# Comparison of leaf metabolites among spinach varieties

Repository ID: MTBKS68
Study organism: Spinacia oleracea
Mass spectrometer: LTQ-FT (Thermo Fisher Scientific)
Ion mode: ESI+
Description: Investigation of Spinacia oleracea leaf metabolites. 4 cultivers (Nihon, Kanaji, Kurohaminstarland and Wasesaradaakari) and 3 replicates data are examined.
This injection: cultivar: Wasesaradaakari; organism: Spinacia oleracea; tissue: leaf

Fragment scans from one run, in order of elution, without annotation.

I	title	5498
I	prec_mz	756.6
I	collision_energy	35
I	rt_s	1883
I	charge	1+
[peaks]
329.8 : 21% / 478.4 : 100% / 496.4 : 64% / 500.4 : 81% / 501.9 : 6% / 518.1 : 6% / 537.4 : 7% / 569.5 : 12% / 573.5 : 5% / 593.1 : 8%
594.0 : 9% / 600.6 : 4% / 609.5 : 14% / 633.5 : 44% / 670.0 : 14% / 724.1 : 7% / 732.7 : 21% / 738.4 : 12%

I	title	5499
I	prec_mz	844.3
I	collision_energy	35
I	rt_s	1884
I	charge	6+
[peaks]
685.5 : 26% / 715.3 : 7% / 732.8 : 7% / 742.0 : 48% / 791.0 : 14% / 814.4 : 70% / 877.8 : 15% / 895.2 : 100% / 903.6 : 21% / 910.7 : 14%
923.6 : 12% / 951.6 : 15% / 972.8 : 24% / 991.8 : 37% / 1072.3 : 12% / 1085.6 : 90% / 1123.1 : 11% / 1193.4 : 10%

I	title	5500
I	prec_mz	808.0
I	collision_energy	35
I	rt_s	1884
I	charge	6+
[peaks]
602.7 : 9% / 628.6 : 6% / 685.4 : 17% / 742.0 : 29% / 759.9 : 58% / 767.5 : 6% / 780.5 : 5% / 788.0 : 10% / 840.7 : 19% / 842.8 : 10%
846.7 : 10% / 900.0 : 13% / 903.3 : 20% / 904.3 : 6% / 919.0 : 31% / 1012.8 : 100% / 1072.7 : 7% / 1120.4 : 15%

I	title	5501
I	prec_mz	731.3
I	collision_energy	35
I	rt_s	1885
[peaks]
448.3 : 1% / 460.2 : 1% / 532.2 : 1% / 563.1 : 2% / 564.1 : 1% / 576.1 : 11% / 595.2 : 3% / 608.2 : 17% / 609.4 : 2% / 613.2 : 6%
645.3 : 2% / 655.1 : 7% / 681.1 : 6% / 699.1 : 100% / 713.2 : 2%

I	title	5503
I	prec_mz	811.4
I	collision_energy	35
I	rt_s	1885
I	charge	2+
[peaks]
666.2 : 15% / 667.0 : 6% / 680.2 : 62% / 681.0 : 15% / 722.7 : 17% / 723.4 : 5% / 736.7 : 100% / 737.4 : 45% / 788.6 : 25% / 793.6 : 12%
995.5 : 4% / 1065.5 : 5% / 1066.5 : 7% / 1164.5 : 8% / 1165.5 : 21% / 1166.5 : 6% / 1221.6 : 4% / 1222.5 : 12%

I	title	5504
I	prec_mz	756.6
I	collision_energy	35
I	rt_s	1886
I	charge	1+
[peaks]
328.2 : 32% / 329.0 : 26% / 477.9 : 52% / 478.5 : 17% / 492.3 : 35% / 496.3 : 100% / 500.5 : 92% / 513.1 : 15% / 573.6 : 37% / 594.6 : 15%
600.5 : 17% / 610.2 : 23% / 615.2 : 15% / 620.7 : 17% / 670.3 : 17% / 724.2 : 33% / 737.8 : 33% / 740.2 : 85%

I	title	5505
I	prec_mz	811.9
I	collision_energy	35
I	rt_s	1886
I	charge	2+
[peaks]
666.3 : 7% / 667.0 : 18% / 680.2 : 40% / 681.0 : 59% / 722.7 : 7% / 723.4 : 18% / 728.0 : 7% / 736.7 : 44% / 737.3 : 100% / 738.0 : 30%
788.8 : 26% / 789.4 : 9% / 794.2 : 13% / 1066.4 : 8% / 1164.5 : 7% / 1165.5 : 18% / 1166.5 : 24% / 1223.5 : 10%

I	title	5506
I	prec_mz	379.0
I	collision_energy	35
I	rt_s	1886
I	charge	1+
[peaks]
310.1 : 38% / 310.9 : 100%

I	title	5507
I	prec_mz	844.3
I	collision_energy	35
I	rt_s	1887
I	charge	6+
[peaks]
628.9 : 10% / 677.5 : 13% / 685.4 : 18% / 715.2 : 7% / 741.9 : 40% / 814.4 : 84% / 877.7 : 8% / 895.2 : 74% / 903.4 : 16% / 923.5 : 11%
972.7 : 21% / 991.7 : 42% / 992.3 : 16% / 1015.9 : 9% / 1072.5 : 9% / 1085.5 : 100% / 1123.2 : 8% / 1193.0 : 16%

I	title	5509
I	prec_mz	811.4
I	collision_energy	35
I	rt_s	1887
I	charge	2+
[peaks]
666.2 : 12% / 666.9 : 4% / 680.1 : 54% / 680.9 : 15% / 722.9 : 16% / 728.2 : 7% / 736.7 : 100% / 737.4 : 29% / 788.4 : 23% / 793.2 : 5%
794.1 : 8% / 1065.4 : 4% / 1066.5 : 8% / 1164.5 : 8% / 1165.5 : 20% / 1166.6 : 5% / 1221.7 : 4% / 1222.5 : 8%

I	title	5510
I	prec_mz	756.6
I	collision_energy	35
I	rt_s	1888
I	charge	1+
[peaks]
221.3 : 15% / 311.9 : 15% / 395.4 : 10% / 478.3 : 35% / 496.3 : 100% / 500.2 : 99% / 518.2 : 14% / 528.9 : 11% / 556.4 : 22% / 577.2 : 15%
584.2 : 23% / 609.3 : 9% / 667.7 : 23% / 679.3 : 47% / 712.2 : 21% / 713.9 : 9% / 724.3 : 13% / 738.6 : 9%

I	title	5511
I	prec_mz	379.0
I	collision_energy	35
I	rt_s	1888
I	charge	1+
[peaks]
310.0 : 34% / 311.0 : 100%

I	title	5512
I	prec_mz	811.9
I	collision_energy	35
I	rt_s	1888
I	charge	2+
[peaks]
666.2 : 7% / 667.0 : 15% / 680.3 : 32% / 681.0 : 56% / 722.7 : 6% / 723.4 : 11% / 736.8 : 55% / 737.5 : 100% / 788.9 : 23% / 789.5 : 6%
794.1 : 13% / 1066.5 : 6% / 1067.4 : 6% / 1164.6 : 6% / 1165.6 : 12% / 1166.6 : 20% / 1222.6 : 6% / 1223.6 : 9%

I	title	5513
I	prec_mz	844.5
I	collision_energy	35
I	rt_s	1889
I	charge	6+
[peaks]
628.9 : 10% / 676.4 : 10% / 685.3 : 20% / 715.3 : 11% / 742.0 : 48% / 814.5 : 100% / 877.8 : 21% / 895.3 : 96% / 903.4 : 12% / 904.1 : 12%
910.7 : 15% / 923.5 : 24% / 951.7 : 18% / 972.9 : 24% / 987.7 : 11% / 991.9 : 58% / 1085.6 : 91% / 1193.3 : 17%

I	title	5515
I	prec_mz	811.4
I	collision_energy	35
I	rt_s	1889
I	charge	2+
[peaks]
666.2 : 14% / 680.2 : 46% / 681.0 : 14% / 723.0 : 17% / 727.7 : 5% / 728.4 : 4% / 736.8 : 100% / 737.5 : 36% / 788.5 : 22% / 793.6 : 11%
995.5 : 5% / 1065.5 : 5% / 1066.4 : 7% / 1164.6 : 8% / 1165.5 : 20% / 1166.6 : 7% / 1222.6 : 8% / 1223.6 : 3%

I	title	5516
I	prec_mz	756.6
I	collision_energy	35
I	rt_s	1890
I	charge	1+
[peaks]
404.9 : 12% / 478.4 : 53% / 496.2 : 100% / 500.2 : 100% / 508.0 : 19% / 548.7 : 20% / 557.1 : 11% / 585.0 : 22% / 597.4 : 12% / 601.3 : 13%
608.3 : 20% / 660.2 : 29% / 673.8 : 25% / 676.8 : 12% / 710.1 : 73% / 723.9 : 26% / 738.4 : 31% / 740.3 : 45%

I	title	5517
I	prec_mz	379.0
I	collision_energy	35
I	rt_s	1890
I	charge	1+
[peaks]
310.0 : 31% / 311.0 : 100%

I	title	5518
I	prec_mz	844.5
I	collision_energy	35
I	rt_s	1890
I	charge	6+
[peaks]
676.5 : 10% / 677.5 : 9% / 685.3 : 13% / 732.9 : 13% / 742.0 : 41% / 814.5 : 78% / 878.1 : 11% / 895.3 : 100% / 903.5 : 17% / 910.9 : 10%
923.6 : 16% / 951.7 : 15% / 972.9 : 27% / 991.9 : 47% / 1072.7 : 16% / 1085.6 : 91% / 1123.5 : 9% / 1193.8 : 9%

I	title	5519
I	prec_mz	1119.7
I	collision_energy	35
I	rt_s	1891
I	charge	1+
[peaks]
540.3 : 37% / 587.9 : 68% / 830.2 : 100% / 943.7 : 38% / 1063.6 : 12%

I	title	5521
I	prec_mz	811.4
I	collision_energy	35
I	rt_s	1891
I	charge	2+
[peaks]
666.3 : 17% / 680.2 : 53% / 681.0 : 17% / 722.8 : 11% / 723.4 : 8% / 727.7 : 4% / 728.4 : 3% / 736.8 : 100% / 737.5 : 30% / 788.5 : 21%
793.6 : 11% / 802.0 : 4% / 1066.4 : 8% / 1164.5 : 7% / 1165.5 : 17% / 1166.6 : 7% / 1221.6 : 5% / 1222.6 : 9%

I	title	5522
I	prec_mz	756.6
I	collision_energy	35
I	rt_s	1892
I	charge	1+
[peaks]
322.1 : 15% / 337.6 : 24% / 478.4 : 100% / 496.3 : 77% / 500.2 : 83% / 503.6 : 30% / 518.3 : 75% / 573.5 : 33% / 578.2 : 21% / 587.4 : 20%
588.8 : 22% / 590.5 : 32% / 594.7 : 13% / 609.0 : 34% / 615.6 : 14% / 689.9 : 16% / 692.2 : 33% / 710.0 : 32%

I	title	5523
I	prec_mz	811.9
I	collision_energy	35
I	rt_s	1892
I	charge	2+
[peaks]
666.1 : 6% / 666.9 : 9% / 680.1 : 21% / 680.9 : 35% / 722.8 : 7% / 723.5 : 11% / 728.2 : 5% / 737.2 : 100% / 738.0 : 17% / 788.8 : 15%
789.5 : 4% / 794.2 : 6% / 1066.5 : 4% / 1164.5 : 4% / 1165.4 : 7% / 1166.5 : 9% / 1167.6 : 4% / 1223.5 : 6%

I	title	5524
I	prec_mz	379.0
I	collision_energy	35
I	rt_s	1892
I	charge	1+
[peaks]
310.2 : 45% / 311.0 : 100%

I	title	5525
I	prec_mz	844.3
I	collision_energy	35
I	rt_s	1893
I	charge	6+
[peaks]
629.0 : 7% / 677.0 : 11% / 685.2 : 14% / 732.9 : 15% / 741.9 : 42% / 790.7 : 11% / 814.5 : 58% / 895.2 : 67% / 903.4 : 12% / 910.7 : 8%
923.5 : 16% / 951.5 : 10% / 972.8 : 24% / 991.8 : 48% / 1072.3 : 8% / 1085.6 : 100% / 1123.4 : 9% / 1193.2 : 14%

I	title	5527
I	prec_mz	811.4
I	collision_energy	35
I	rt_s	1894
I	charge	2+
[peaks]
666.2 : 11% / 680.4 : 62% / 722.8 : 13% / 728.0 : 7% / 736.3 : 13% / 737.0 : 100% / 737.9 : 4% / 788.4 : 18% / 789.1 : 7% / 793.2 : 4%
794.0 : 6% / 1065.5 : 4% / 1066.4 : 8% / 1164.5 : 7% / 1165.6 : 16% / 1166.6 : 6% / 1221.7 : 4% / 1222.5 : 7%

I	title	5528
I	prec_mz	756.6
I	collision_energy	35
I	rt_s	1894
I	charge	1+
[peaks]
352.4 : 16% / 360.4 : 31% / 385.6 : 25% / 438.2 : 17% / 452.1 : 35% / 454.3 : 26% / 478.4 : 61% / 491.2 : 19% / 496.4 : 100% / 500.1 : 92%
501.2 : 18% / 580.7 : 21% / 600.7 : 43% / 688.9 : 15% / 709.2 : 14% / 718.6 : 39% / 720.2 : 14% / 738.2 : 18%

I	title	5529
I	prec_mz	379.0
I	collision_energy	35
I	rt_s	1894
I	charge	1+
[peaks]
310.0 : 32% / 311.0 : 100%

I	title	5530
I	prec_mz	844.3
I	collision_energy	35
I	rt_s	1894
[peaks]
602.8 : 5% / 628.7 : 6% / 629.4 : 5% / 676.3 : 8% / 685.4 : 28% / 696.8 : 9% / 715.0 : 12% / 719.4 : 7% / 724.2 : 4% / 727.4 : 5%
732.8 : 10% / 733.5 : 20% / 741.9 : 65% / 744.2 : 5% / 790.8 : 13% / 814.4 : 100% / 815.6 : 7% / 816.7 : 4%

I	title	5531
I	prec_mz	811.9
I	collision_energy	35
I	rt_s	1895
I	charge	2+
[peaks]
666.0 : 8% / 667.0 : 13% / 680.1 : 32% / 680.9 : 57% / 722.6 : 6% / 723.4 : 14% / 728.6 : 5% / 736.8 : 67% / 737.5 : 100% / 788.8 : 23%
789.5 : 8% / 794.2 : 14% / 1066.5 : 5% / 1067.5 : 7% / 1164.5 : 5% / 1165.7 : 15% / 1166.6 : 16% / 1223.6 : 8%

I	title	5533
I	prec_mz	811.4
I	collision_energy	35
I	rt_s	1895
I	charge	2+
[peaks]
665.8 : 5% / 666.4 : 10% / 680.1 : 49% / 680.9 : 10% / 722.3 : 7% / 723.1 : 12% / 727.8 : 5% / 736.6 : 100% / 737.4 : 20% / 788.1 : 18%
793.2 : 6% / 793.9 : 5% / 1065.4 : 7% / 1066.5 : 5% / 1164.5 : 12% / 1165.5 : 13% / 1221.5 : 7% / 1222.5 : 5%
